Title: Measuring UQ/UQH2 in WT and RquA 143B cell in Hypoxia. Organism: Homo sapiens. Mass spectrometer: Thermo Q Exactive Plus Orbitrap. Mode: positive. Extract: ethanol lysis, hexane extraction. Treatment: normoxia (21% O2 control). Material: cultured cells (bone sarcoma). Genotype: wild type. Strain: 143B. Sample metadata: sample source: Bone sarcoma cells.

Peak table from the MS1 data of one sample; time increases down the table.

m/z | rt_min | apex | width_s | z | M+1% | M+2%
656.500 | 4.28 | 1.5e5 | 2 | - | - | -
683.528 | 4.28 | 1.4e5 | 1 | 1 | 42 | -
655.485 | 4.28 | 1.1e5 | 2 | - | - | -
736.549 | 4.28 | 1.0e5 | 6 | - | - | -
835.621 | 4.28 | 1.0e5 | 2 | - | - | -
641.512 | 4.28 | 8.3e4 | 2 | - | - | -
652.549 | 4.28 | 7.9e4 | 2 | 1 | 64 | -
701.558 | 4.28 | 7.8e4 | 4 | - | - | -
762.573 | 4.28 | 7.3e4 | 1 | - | - | -
745.495 | 4.28 | 6.9e4 | 3 | - | - | -
678.567 | 4.28 | 6.7e4 | 2 | - | - | -
858.606 | 4.28 | 5.2e4 | 1 | 1 | 49 | -
787.461 | 4.28 | 1.8e5 | 1 | - | - | -
657.504 | 4.28 | 1.6e5 | 2 | 1 | 41 | -
611.518 | 4.28 | 1.5e5 | 2 | 1 | 54 | -
643.527 | 4.28 | 9.6e4 | 2 | - | - | -
791.433 | 4.28 | 9.5e4 | 1 | 1 | 51 | -
837.579 | 4.28 | 8.1e4 | 1 | - | - | -
788.488 | 4.28 | 7.9e4 | 1 | - | - | -
638.617 | 4.28 | 7.3e4 | 2 | - | - | -
830.552 | 4.28 | 2.1e5 | 1 | - | - | -
649.486 | 4.28 | 1.7e5 | 3 | - | - | -
624.456 | 4.28 | 1.3e5 | 2 | 1 | 49 | -
983.564 | 4.28 | 1.2e5 | 2 | - | - | -
617.511 | 4.28 | 1.0e5 | 2 | 1 | 36 | -
854.570 | 4.28 | 9.4e4 | 2 | - | - | -
676.564 | 4.28 | 8.8e4 | 2 | - | - | -
687.444 | 4.28 | 7.9e4 | 7 | - | - | -
818.571 | 4.28 | 6.9e4 | 2 | - | - | -
895.717 | 4.28 | 6.8e4 | 2 | - | - | -
984.551 | 4.28 | 6.7e4 | 2 | - | - | -
846.546 | 4.28 | 6.6e4 | 2 | 1 | 49 | -
658.499 | 4.28 | 6.2e4 | 2 | - | - | -
786.599 | 4.28 | 6.1e4 | 2 | - | - | -
634.643 | 4.28 | 5.7e4 | 4 | - | - | -
870.530 | 4.28 | 5.3e4 | 1 | - | - | -
635.528 | 4.28 | 5.2e4 | 1 | - | - | -
660.591 | 4.28 | 4.6e4 | 2 | - | - | -
604.460 | 4.28 | 4.3e4 | 7 | - | - | -
644.516 | 4.28 | 4.2e4 | 2 | 1 | 67 | -
